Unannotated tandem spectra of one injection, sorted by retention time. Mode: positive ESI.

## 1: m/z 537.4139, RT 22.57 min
Ion m/z, rel_int
269.079, 1.00
519.358, 0.83
251.188, 0.78
154.915, 0.47
223.112, 0.35
365.115, 0.24
291.067, 0.18
477.064, 0.17
520.802, 0.14
293.116, 0.14
372.913, 0.13
205.178, 0.12
491.134, 0.10
369.402, 0.10
407.287, 0.10
437.501, 0.09
517.370, 0.08
259.174, 0.07
264.205, 0.07
215.042, 0.06
285.119, 0.06
389.314, 0.05

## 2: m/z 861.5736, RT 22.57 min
Ion m/z, rel_int
575.377, 1.00
817.608, 0.21
735.365, 0.05
843.478, 0.04

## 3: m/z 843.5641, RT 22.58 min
Ion m/z, rel_int
576.290, 1.00
575.308, 0.49

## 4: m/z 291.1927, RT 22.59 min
Ion m/z, rel_int
273.049, 1.00
241.201, 0.50
151.030, 0.36
231.150, 0.32
155.107, 0.30
200.078, 0.30
268.910, 0.25
245.142, 0.25
227.129, 0.23
261.319, 0.22
145.048, 0.19
184.928, 0.17
182.233, 0.16
134.920, 0.15
148.955, 0.14
215.239, 0.14
270.839, 0.12
203.079, 0.11
282.123, 0.11
249.095, 0.09
175.123, 0.09
123.163, 0.07

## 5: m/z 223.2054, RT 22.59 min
Ion m/z, rel_int
141.071, 1.00
205.128, 0.14
112.947, 0.10
120.991, 0.10
123.026, 0.10
80.889, 0.07
94.961, 0.06
134.989, 0.06

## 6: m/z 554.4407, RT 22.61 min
Ion m/z, rel_int
536.857, 1.00
382.307, 0.70
536.140, 0.64
494.135, 0.58
537.451, 0.52
357.065, 0.48
381.081, 0.47
517.592, 0.41
526.346, 0.35
427.254, 0.34
434.217, 0.31
307.318, 0.23
454.144, 0.22
413.280, 0.20
518.372, 0.18
310.283, 0.17
276.277, 0.17
285.159, 0.15
377.037, 0.14
291.043, 0.14
360.214, 0.13
437.446, 0.13

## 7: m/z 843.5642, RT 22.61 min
Ion m/z, rel_int
577.323, 1.00
576.266, 0.57
575.335, 0.27
826.991, 0.04

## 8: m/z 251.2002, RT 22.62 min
Ion m/z, rel_int
233.157, 1.00
155.037, 0.95
215.174, 0.42
205.118, 0.32
112.977, 0.15
135.012, 0.13
123.036, 0.13
121.003, 0.12
108.921, 0.10
149.145, 0.10
138.947, 0.09
94.960, 0.09
195.055, 0.08
133.162, 0.06
191.134, 0.06
93.003, 0.06
167.146, 0.06
80.969, 0.05
136.982, 0.05
223.157, 0.05
173.164, 0.05
181.047, 0.05

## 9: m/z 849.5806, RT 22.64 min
Ion m/z, rel_int
581.409, 1.00
723.248, 0.37
597.645, 0.33
813.363, 0.32
580.353, 0.31
443.386, 0.26
729.283, 0.17
577.283, 0.17
739.872, 0.16
395.038, 0.15
803.363, 0.12
389.278, 0.11
767.531, 0.10
832.446, 0.08
434.962, 0.07
775.446, 0.06

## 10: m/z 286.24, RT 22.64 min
Ion m/z, rel_int
268.184, 1.00
251.302, 0.81
269.075, 0.54
155.884, 0.43
226.100, 0.35
240.209, 0.31
245.301, 0.27
159.082, 0.26
228.975, 0.24
226.946, 0.20
244.177, 0.17
186.147, 0.16
200.252, 0.13
249.111, 0.13
178.034, 0.12
162.123, 0.08
212.039, 0.07
224.117, 0.07
264.877, 0.07
91.033, 0.05
230.035, 0.05

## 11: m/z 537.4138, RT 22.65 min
Ion m/z, rel_int
520.091, 1.00
521.165, 0.95
528.975, 0.47
483.198, 0.33
485.745, 0.24
448.822, 0.23
480.062, 0.22
484.249, 0.20
479.045, 0.19
361.338, 0.18
455.009, 0.18
498.001, 0.16
444.120, 0.16
413.207, 0.15
392.278, 0.14
212.970, 0.12
341.954, 0.11
338.283, 0.09
503.304, 0.09
411.041, 0.07
427.333, 0.05
323.333, 0.04

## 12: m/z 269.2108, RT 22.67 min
Ion m/z, rel_int
253.150, 1.00
225.855, 0.60
156.066, 0.28
156.989, 0.21
155.037, 0.15
251.081, 0.09

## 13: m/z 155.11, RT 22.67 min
Ion m/z, rel_int
112.981, 1.00
98.910, 0.49
108.991, 0.29
94.957, 0.27
82.915, 0.25
111.005, 0.14
80.941, 0.13
136.958, 0.13
96.944, 0.12
118.943, 0.11
92.926, 0.08
56.937, 0.07
73.004, 0.07
126.973, 0.07
78.890, 0.06
124.990, 0.06
107.105, 0.05
84.876, 0.05
113.882, 0.05

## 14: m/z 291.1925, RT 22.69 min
Ion m/z, rel_int
219.142, 1.00
274.074, 0.22
232.143, 0.20
277.744, 0.11
274.755, 0.09
249.253, 0.08
208.232, 0.08
164.081, 0.08
250.239, 0.06
193.952, 0.06
278.299, 0.05
228.211, 0.05
224.142, 0.05
273.195, 0.04
195.078, 0.04
144.985, 0.04

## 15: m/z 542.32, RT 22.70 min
Ion m/z, rel_int
183.942, 1.00
524.494, 0.81
523.961, 0.10
507.140, 0.08
369.170, 0.07
274.340, 0.06
532.998, 0.06
505.878, 0.05
167.841, 0.05
329.238, 0.04

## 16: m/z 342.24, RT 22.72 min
Ion m/z, rel_int
324.206, 1.00
301.246, 0.30
282.249, 0.20
325.157, 0.18
268.270, 0.13
187.157, 0.12
233.241, 0.12
173.171, 0.12
215.238, 0.11
202.216, 0.10
310.209, 0.09
218.077, 0.09
162.075, 0.08
172.137, 0.08
197.036, 0.07
199.090, 0.07
242.294, 0.07
234.076, 0.07
163.976, 0.07
213.034, 0.07
306.153, 0.06
145.150, 0.06

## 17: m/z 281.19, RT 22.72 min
Ion m/z, rel_int
263.266, 1.00
264.218, 0.26
133.040, 0.15
199.084, 0.15
239.191, 0.14
211.177, 0.13
119.063, 0.12
161.055, 0.11
171.065, 0.11
225.121, 0.11
135.016, 0.10
223.062, 0.09
185.046, 0.08
221.129, 0.08
253.213, 0.07
231.242, 0.07
175.007, 0.07
195.194, 0.07
249.114, 0.07
197.155, 0.07
212.226, 0.06
193.103, 0.06

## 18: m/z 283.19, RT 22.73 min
Ion m/z, rel_int
265.187, 1.00
209.082, 0.49
197.056, 0.21
251.190, 0.13
283.194, 0.13
199.046, 0.11
240.971, 0.09
266.173, 0.08
134.030, 0.06
195.186, 0.06
213.146, 0.05
169.066, 0.05
223.258, 0.05
247.058, 0.04
255.270, 0.04

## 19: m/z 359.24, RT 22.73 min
Ion m/z, rel_int
341.140, 1.00
317.922, 0.40
229.040, 0.24
323.136, 0.18
343.075, 0.17
301.320, 0.17
299.022, 0.16
341.809, 0.13
342.406, 0.12
136.100, 0.11
225.241, 0.11
219.168, 0.11
271.231, 0.11
330.925, 0.11
262.007, 0.10
159.158, 0.10
307.187, 0.09
267.072, 0.08
243.147, 0.08
117.124, 0.08
239.176, 0.08
313.228, 0.08

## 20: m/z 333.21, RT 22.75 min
Ion m/z, rel_int
315.097, 1.00
297.089, 0.44
251.147, 0.13
175.180, 0.08
278.911, 0.08
185.132, 0.07
301.178, 0.07
197.104, 0.06
287.019, 0.06
267.203, 0.05
247.222, 0.05
195.041, 0.05
291.833, 0.04
324.393, 0.04

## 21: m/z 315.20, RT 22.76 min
Ion m/z, rel_int
297.119, 1.00
187.036, 0.73
279.201, 0.39
241.159, 0.33
269.294, 0.22
185.161, 0.18
227.220, 0.15
287.065, 0.14
195.127, 0.11
201.216, 0.09
245.221, 0.08
156.988, 0.08
107.064, 0.07
173.080, 0.07
180.940, 0.06
223.090, 0.06
205.071, 0.06
235.212, 0.06
104.909, 0.06
193.100, 0.06
255.086, 0.05
167.010, 0.05

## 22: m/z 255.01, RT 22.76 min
Ion m/z, rel_int
87.950, 1.00
237.108, 0.56
236.020, 0.13
129.943, 0.12
170.939, 0.11
219.218, 0.11
173.049, 0.09
109.092, 0.08
226.080, 0.08
213.044, 0.06
234.037, 0.06
197.003, 0.06
223.095, 0.06
211.145, 0.05
214.038, 0.05
195.056, 0.04

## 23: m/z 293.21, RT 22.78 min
Ion m/z, rel_int
275.165, 1.00
219.067, 0.26
257.132, 0.21
236.897, 0.07
251.138, 0.06
265.258, 0.05
159.181, 0.05
239.247, 0.04
163.199, 0.04

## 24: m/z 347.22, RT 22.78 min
Ion m/z, rel_int
329.059, 1.00
315.150, 0.86
264.204, 0.33
297.156, 0.18
265.073, 0.16
318.926, 0.16
217.100, 0.12
117.931, 0.12
201.067, 0.10
307.343, 0.10
261.033, 0.10
185.202, 0.09
266.102, 0.09
232.982, 0.08
326.155, 0.07
328.085, 0.07
287.068, 0.07
168.883, 0.06
308.146, 0.06
161.016, 0.06
219.094, 0.06
278.875, 0.06

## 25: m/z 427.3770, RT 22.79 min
Ion m/z, rel_int
269.160, 1.00
287.109, 0.43
128.931, 0.36
409.439, 0.20
381.378, 0.11
419.069, 0.11
408.763, 0.11
301.232, 0.10
333.334, 0.08
383.136, 0.08
382.103, 0.06
146.919, 0.05
314.877, 0.05
281.735, 0.05
140.992, 0.05
344.070, 0.04
171.058, 0.04
399.312, 0.04
380.449, 0.04

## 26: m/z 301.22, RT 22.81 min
Ion m/z, rel_int
283.164, 1.00
265.187, 0.52
255.045, 0.22
173.009, 0.21
241.201, 0.20
237.123, 0.16
201.133, 0.16
159.034, 0.14
199.097, 0.13
223.151, 0.11
187.063, 0.10
209.089, 0.08
131.045, 0.08
145.026, 0.07
245.091, 0.07
227.068, 0.07
259.090, 0.06
185.074, 0.06
180.966, 0.06
213.012, 0.06
195.127, 0.05
239.285, 0.05

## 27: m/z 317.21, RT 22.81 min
Ion m/z, rel_int
299.148, 1.00
281.225, 0.17
215.028, 0.11
263.234, 0.11
271.248, 0.09
229.187, 0.07
237.277, 0.06
185.198, 0.05
243.066, 0.05
221.082, 0.05

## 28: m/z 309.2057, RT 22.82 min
Ion m/z, rel_int
291.208, 1.00
292.215, 0.10

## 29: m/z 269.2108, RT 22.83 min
Ion m/z, rel_int
252.053, 1.00
155.989, 0.26
155.038, 0.19

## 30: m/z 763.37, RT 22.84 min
Ion m/z, rel_int
367.379, 1.00
703.511, 0.58
379.396, 0.57
415.324, 0.55
365.343, 0.52
353.242, 0.48
565.780, 0.43
567.561, 0.41
535.422, 0.32
719.702, 0.30
531.951, 0.24
710.960, 0.24
601.200, 0.22
401.296, 0.19
559.115, 0.15
680.945, 0.15
731.083, 0.05

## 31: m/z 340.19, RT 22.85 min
Ion m/z, rel_int
134.917, 1.00
206.039, 0.16
246.226, 0.15
106.922, 0.11
322.309, 0.09
112.151, 0.06

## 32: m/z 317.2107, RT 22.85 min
Ion m/z, rel_int
300.152, 1.00
282.213, 0.32
254.273, 0.12
275.985, 0.10
190.172, 0.09
264.170, 0.08
187.055, 0.07
258.152, 0.06
227.197, 0.06
172.968, 0.06
162.032, 0.06
265.304, 0.05
290.110, 0.05
258.805, 0.04
160.926, 0.04
272.112, 0.04
216.172, 0.04

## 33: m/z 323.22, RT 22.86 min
Ion m/z, rel_int
291.176, 1.00
295.250, 0.48
305.169, 0.28
231.025, 0.14
235.255, 0.11
263.162, 0.07
279.228, 0.06
292.007, 0.04

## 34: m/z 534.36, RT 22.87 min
Ion m/z, rel_int
499.363, 1.00
524.618, 0.53
355.133, 0.52
516.312, 0.27
489.114, 0.25
340.000, 0.17
488.096, 0.17
393.913, 0.15
508.311, 0.14
473.305, 0.11
479.339, 0.11
305.083, 0.10
474.508, 0.09
421.513, 0.09
337.006, 0.09
194.822, 0.08
320.194, 0.08
399.085, 0.07
507.449, 0.07
447.027, 0.06
377.376, 0.04
346.961, 0.04

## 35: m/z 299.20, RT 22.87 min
Ion m/z, rel_int
281.153, 1.00
263.160, 0.54
253.067, 0.20
225.163, 0.18
199.090, 0.18
229.063, 0.15
211.106, 0.15
185.167, 0.15
239.078, 0.11
197.133, 0.10
207.096, 0.09
193.133, 0.08
159.198, 0.07
271.158, 0.07
243.088, 0.07
171.030, 0.07
215.216, 0.06
201.068, 0.06
173.068, 0.06
131.060, 0.05
257.284, 0.05
183.020, 0.05

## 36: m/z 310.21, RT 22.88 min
Ion m/z, rel_int
292.183, 1.00
291.283, 0.37

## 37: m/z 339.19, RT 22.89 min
Ion m/z, rel_int
321.246, 1.00
256.300, 0.55
324.051, 0.18
320.325, 0.17
278.992, 0.16
307.175, 0.14
293.110, 0.13
233.090, 0.12
283.237, 0.12
295.316, 0.09
288.963, 0.09
151.125, 0.09
197.177, 0.08
322.160, 0.07
195.059, 0.07
205.230, 0.06
171.163, 0.06
146.929, 0.06
330.294, 0.06
229.054, 0.06
185.057, 0.05
271.138, 0.05

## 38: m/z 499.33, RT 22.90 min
Ion m/z, rel_int
337.300, 1.00
481.149, 0.51
441.098, 0.48
400.961, 0.38
453.467, 0.36
463.090, 0.30
245.106, 0.30
481.997, 0.29
471.233, 0.24
455.311, 0.22
379.099, 0.21
297.300, 0.20
295.009, 0.20
466.777, 0.20
449.009, 0.18
388.861, 0.18
430.958, 0.18
385.299, 0.17
359.394, 0.17
320.902, 0.16
291.323, 0.16
345.309, 0.16

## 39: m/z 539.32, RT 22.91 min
Ion m/z, rel_int
430.866, 1.00
521.319, 0.65
424.276, 0.65
480.709, 0.64
445.438, 0.29
281.212, 0.28
396.435, 0.28
301.248, 0.28
353.230, 0.26
457.223, 0.26
409.334, 0.23
475.394, 0.22
202.805, 0.21
443.115, 0.19
530.195, 0.19
423.334, 0.17
291.331, 0.16
185.168, 0.15
522.010, 0.13
284.913, 0.10
494.248, 0.08
399.380, 0.08

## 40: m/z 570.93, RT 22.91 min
Ion m/z, rel_int
317.014, 1.00
553.137, 0.42
552.216, 0.12
404.735, 0.09
442.104, 0.08
482.866, 0.07
487.909, 0.05
551.583, 0.05
429.393, 0.04

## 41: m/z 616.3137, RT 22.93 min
Ion m/z, rel_int
599.306, 1.00
598.168, 0.44
373.251, 0.33
570.026, 0.29
580.587, 0.28
511.237, 0.18
498.579, 0.18
352.922, 0.17
581.143, 0.17
438.080, 0.17
459.347, 0.16
362.949, 0.15
225.945, 0.15
536.610, 0.14
558.411, 0.13
527.509, 0.12
607.339, 0.11
559.489, 0.10
189.209, 0.10
356.338, 0.09
579.693, 0.07
202.964, 0.07

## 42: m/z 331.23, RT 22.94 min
Ion m/z, rel_int
313.270, 1.00
299.187, 0.71
281.160, 0.40
237.288, 0.16
295.199, 0.15
187.181, 0.13
263.143, 0.11
257.217, 0.08
199.167, 0.08
145.080, 0.08
271.259, 0.07
217.130, 0.07
229.237, 0.07
249.178, 0.06
185.040, 0.06
314.233, 0.05
201.248, 0.05
146.966, 0.05
171.200, 0.05
188.983, 0.05
233.219, 0.05
241.293, 0.04

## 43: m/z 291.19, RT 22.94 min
Ion m/z, rel_int
273.142, 1.00
231.138, 0.70
255.045, 0.47
249.085, 0.36
191.113, 0.28
203.132, 0.24
263.140, 0.21
259.251, 0.18
177.074, 0.17
161.052, 0.16
197.219, 0.13
175.210, 0.13
171.046, 0.12
151.114, 0.12
185.236, 0.09
272.158, 0.07
233.174, 0.06
146.891, 0.06
261.179, 0.06
206.000, 0.06
153.068, 0.05
229.259, 0.05

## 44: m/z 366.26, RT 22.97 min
Ion m/z, rel_int
331.300, 1.00
284.194, 0.44
348.728, 0.27
299.190, 0.16
347.968, 0.15
280.897, 0.15
349.397, 0.15
347.298, 0.13
297.322, 0.11
320.238, 0.09
267.187, 0.08
317.142, 0.08
313.058, 0.07
325.104, 0.07
197.147, 0.07
249.293, 0.06
216.878, 0.05
202.145, 0.05
163.013, 0.05
342.975, 0.04
329.074, 0.04

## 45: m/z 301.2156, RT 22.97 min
Ion m/z, rel_int
284.142, 1.00
283.212, 0.54
266.274, 0.37
265.199, 0.28
172.956, 0.27
188.077, 0.17
209.010, 0.14
256.157, 0.14
117.153, 0.13
260.082, 0.12
259.175, 0.11
257.249, 0.10
221.225, 0.10
227.202, 0.10
242.225, 0.10
199.036, 0.09
159.084, 0.09
144.960, 0.09
243.094, 0.08
228.255, 0.08
178.143, 0.08
235.173, 0.08

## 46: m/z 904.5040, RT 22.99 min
Ion m/z, rel_int
316.168, 1.00
376.268, 0.67
602.228, 0.40
263.233, 0.28
313.907, 0.17
316.992, 0.16
886.207, 0.14
834.328, 0.10
358.217, 0.09
824.015, 0.08
378.235, 0.07
836.245, 0.07
655.279, 0.07
584.096, 0.06
706.092, 0.06
886.786, 0.06
581.379, 0.05

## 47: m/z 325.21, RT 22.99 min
Ion m/z, rel_int
269.164, 1.00
268.076, 0.20
307.242, 0.19
233.132, 0.09
289.000, 0.08
215.036, 0.05

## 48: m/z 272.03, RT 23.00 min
Ion m/z, rel_int
243.932, 1.00
257.053, 0.13
226.920, 0.11
229.062, 0.04

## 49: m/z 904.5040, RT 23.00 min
Ion m/z, rel_int
316.235, 1.00
376.319, 0.66
377.152, 0.33
602.087, 0.30
493.482, 0.23
585.291, 0.22
358.343, 0.19
317.299, 0.17
730.882, 0.17
567.358, 0.16
545.387, 0.15
849.754, 0.15
583.919, 0.13
869.166, 0.12
785.380, 0.12
886.227, 0.11
805.451, 0.10
763.290, 0.08
887.591, 0.08
525.283, 0.08
806.958, 0.07
281.118, 0.07

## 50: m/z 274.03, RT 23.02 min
Ion m/z, rel_int
245.997, 1.00
167.933, 0.25
259.011, 0.15
256.162, 0.06

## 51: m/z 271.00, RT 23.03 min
Ion m/z, rel_int
225.884, 1.00
252.141, 0.24
253.202, 0.17
156.026, 0.09
155.037, 0.05
235.200, 0.05

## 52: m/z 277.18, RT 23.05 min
Ion m/z, rel_int
259.064, 1.00
227.123, 0.97
245.210, 0.87
235.072, 0.31
221.152, 0.30
161.183, 0.22
175.035, 0.21
211.165, 0.20
158.873, 0.19
170.978, 0.18
188.999, 0.18
185.027, 0.16
217.260, 0.14
183.117, 0.13
193.166, 0.12
249.127, 0.11
231.119, 0.10
241.223, 0.10
135.137, 0.09
256.756, 0.08
201.253, 0.07
209.227, 0.06

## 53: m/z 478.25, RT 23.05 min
Ion m/z, rel_int
396.430, 1.00
460.140, 0.53
468.427, 0.39
289.072, 0.27
290.975, 0.20
436.940, 0.19
417.201, 0.17
299.350, 0.17
301.074, 0.17
441.324, 0.16
397.410, 0.16
446.174, 0.15
392.773, 0.13
337.331, 0.13
395.423, 0.12
450.262, 0.11
330.221, 0.11
308.099, 0.10
357.003, 0.10
434.030, 0.09
371.032, 0.08
375.115, 0.08

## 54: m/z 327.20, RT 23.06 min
Ion m/z, rel_int
309.249, 1.00
295.130, 0.22
233.119, 0.20
268.082, 0.15
251.068, 0.15
148.992, 0.14
271.178, 0.13
247.129, 0.12
213.195, 0.12
215.061, 0.11
285.031, 0.11
245.110, 0.11
299.028, 0.10
128.964, 0.10
229.164, 0.09
291.278, 0.09
267.180, 0.08
235.167, 0.08
277.014, 0.08
156.098, 0.07
139.085, 0.07
130.875, 0.06

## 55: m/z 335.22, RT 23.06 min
Ion m/z, rel_int
317.170, 1.00
299.242, 0.19
293.062, 0.09
149.001, 0.09
289.178, 0.09
121.047, 0.08
154.185, 0.06
266.139, 0.05
220.824, 0.05
261.297, 0.04

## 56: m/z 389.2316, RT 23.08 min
Ion m/z, rel_int
188.961, 1.00
371.268, 0.35
161.125, 0.29
353.092, 0.11
311.265, 0.10
329.251, 0.10
335.139, 0.09
143.146, 0.06
372.359, 0.06
346.313, 0.05
375.151, 0.04

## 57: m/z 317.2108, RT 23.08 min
Ion m/z, rel_int
301.267, 1.00
273.094, 0.45
291.209, 0.20
205.075, 0.20
201.063, 0.17
283.233, 0.15
241.095, 0.14
198.988, 0.13
287.231, 0.13
218.884, 0.08
302.861, 0.08
302.218, 0.07
277.116, 0.06
225.218, 0.06
277.877, 0.06
221.133, 0.06
209.082, 0.05
265.308, 0.05
233.157, 0.05
163.095, 0.05

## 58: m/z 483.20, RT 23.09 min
Ion m/z, rel_int
465.134, 1.00
287.154, 0.25
319.318, 0.24
385.384, 0.24
438.133, 0.18
441.806, 0.16
464.352, 0.14
169.083, 0.13
313.092, 0.12
451.203, 0.12
289.136, 0.12
421.188, 0.10
357.298, 0.09
293.928, 0.09
415.308, 0.09
439.530, 0.09
334.831, 0.09
393.367, 0.08
409.090, 0.07
352.317, 0.07
418.764, 0.07
433.240, 0.07

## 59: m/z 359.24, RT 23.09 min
Ion m/z, rel_int
359.244, 1.00
341.296, 0.61
317.881, 0.30
299.177, 0.28
342.253, 0.11
291.173, 0.09
315.188, 0.08
251.245, 0.07
323.064, 0.07
203.091, 0.06
183.043, 0.05
312.966, 0.04
129.085, 0.03
317.277, 0.03
340.043, 0.03
184.833, 0.03
297.328, 0.03
221.161, 0.03
343.015, 0.03
332.283, 0.03
232.990, 0.03

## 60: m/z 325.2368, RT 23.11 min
Ion m/z, rel_int
308.181, 1.00
234.187, 0.93
216.273, 0.59
214.979, 0.32
270.089, 0.29
232.969, 0.25
251.052, 0.20
252.278, 0.16
269.162, 0.11
284.919, 0.11
294.190, 0.09
173.195, 0.08
290.284, 0.08
206.147, 0.08
236.134, 0.07
284.315, 0.07
256.099, 0.06
229.114, 0.05
272.215, 0.04

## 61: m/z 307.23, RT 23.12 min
Ion m/z, rel_int
215.175, 1.00
233.158, 0.39
289.189, 0.37
265.066, 0.27
135.119, 0.22
290.012, 0.19
158.992, 0.15
130.982, 0.10
271.285, 0.09
225.212, 0.07
149.137, 0.07
266.082, 0.07
137.100, 0.06
251.254, 0.06
161.160, 0.06
257.125, 0.06
169.131, 0.06
128.944, 0.05
162.998, 0.05
173.213, 0.05
119.064, 0.05
155.084, 0.05

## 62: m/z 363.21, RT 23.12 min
Ion m/z, rel_int
345.185, 1.00
313.193, 0.29
209.181, 0.20
290.167, 0.15
329.197, 0.14
318.071, 0.13
289.288, 0.11
331.113, 0.10
291.247, 0.09
299.146, 0.08
297.060, 0.08
219.022, 0.06
280.232, 0.06
245.203, 0.06
334.012, 0.06
317.199, 0.05
263.162, 0.05
346.331, 0.05
256.855, 0.05
122.094, 0.05

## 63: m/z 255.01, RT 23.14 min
Ion m/z, rel_int
87.883, 1.00
237.153, 0.76
213.073, 0.14
219.166, 0.13
130.135, 0.13
236.179, 0.12
197.104, 0.09
171.142, 0.08
121.104, 0.06
124.891, 0.06
211.097, 0.05
177.893, 0.05
240.231, 0.04
178.906, 0.04
177.159, 0.04
157.141, 0.04

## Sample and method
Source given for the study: sea water
Instrument: TSQ Vantage (Thermo Scientific)
This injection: material: surface seawater; setting: coastal bay, surface water; method: reverse phase LC, TSQ Vantage SRM, ESI
Title: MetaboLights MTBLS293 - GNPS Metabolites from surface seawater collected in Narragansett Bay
